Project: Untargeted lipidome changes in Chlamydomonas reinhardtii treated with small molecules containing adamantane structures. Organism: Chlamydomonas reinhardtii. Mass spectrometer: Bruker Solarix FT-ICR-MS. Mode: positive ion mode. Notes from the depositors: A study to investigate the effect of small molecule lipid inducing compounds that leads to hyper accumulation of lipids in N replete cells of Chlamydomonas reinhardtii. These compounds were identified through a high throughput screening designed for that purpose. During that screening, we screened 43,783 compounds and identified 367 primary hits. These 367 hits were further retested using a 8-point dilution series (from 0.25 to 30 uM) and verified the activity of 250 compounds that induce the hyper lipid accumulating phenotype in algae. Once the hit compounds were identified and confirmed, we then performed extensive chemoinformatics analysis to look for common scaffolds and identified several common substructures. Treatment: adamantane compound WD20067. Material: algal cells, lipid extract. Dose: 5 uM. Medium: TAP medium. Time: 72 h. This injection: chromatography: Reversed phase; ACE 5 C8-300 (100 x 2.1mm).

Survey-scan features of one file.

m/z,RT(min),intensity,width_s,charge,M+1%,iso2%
381.771,21.17,3.2e7,11,-,-,-
190.641,21.17,2.3e7,10,-,-,-
254.188,21.17,2.2e7,12,-,-,-
1508.214,21.17,1.5e7,15,1,41,-
1506.687,21.19,1.9e8,13,1,101,39
1507.572,21.19,2.9e7,10,-,-,-
753.428,21.19,2.8e7,13,2,103,-
753.378,21.21,4.8e7,13,2,93,-
2252.152,21.21,4.5e7,13,1,70,36
753.952,21.21,2.6e7,7,1,14,-
2251.191,21.21,2.5e7,5,-,-,-
762.463,21.22,3.5e9,12,-,-,-
381.246,21.22,2.7e8,13,-,-,-
381.265,21.22,2.1e8,11,-,-,-
254.184,21.22,1.4e8,10,-,-,-
381.283,21.22,1.0e8,11,-,-,-
254.176,21.22,8.4e7,13,-,-,-
254.192,21.22,3.7e7,10,-,-,-
190.636,21.22,2.6e7,11,-,-,-
763.305,21.22,1.6e7,8,-,-,-
254.521,21.22,1.4e7,10,-,-,-
254.168,21.23,3.3e7,15,-,-,-
803.499,21.23,1.9e7,21,-,-,-
830.485,21.25,4.1e7,19,1,52,15
1506.921,21.26,3.5e8,19,1,101,59
381.729,21.26,5.9e7,21,1,4,-
254.180,21.26,5.8e7,3,-,-,-
753.485,21.26,1.7e7,18,2,82,-
254.500,21.26,1.4e7,16,-,-,-
382.229,21.26,1.3e7,21,-,-,-
763.498,21.27,1.9e8,4,-,-,-
762.341,21.27,9.5e7,6,-,-,-
754.092,21.27,1.4e7,19,2,63,-
763.389,21.28,6.1e7,27,-,-,-
1506.488,21.28,5.1e7,23,1,95,51
753.459,21.28,1.3e7,4,2,78,-
1511.868,21.29,1.8e7,8,-,-,-
830.421,21.29,1.2e7,25,1,52,-
762.567,21.29,1.2e7,3,-,-,-
381.254,21.30,2.6e7,3,2,38,-
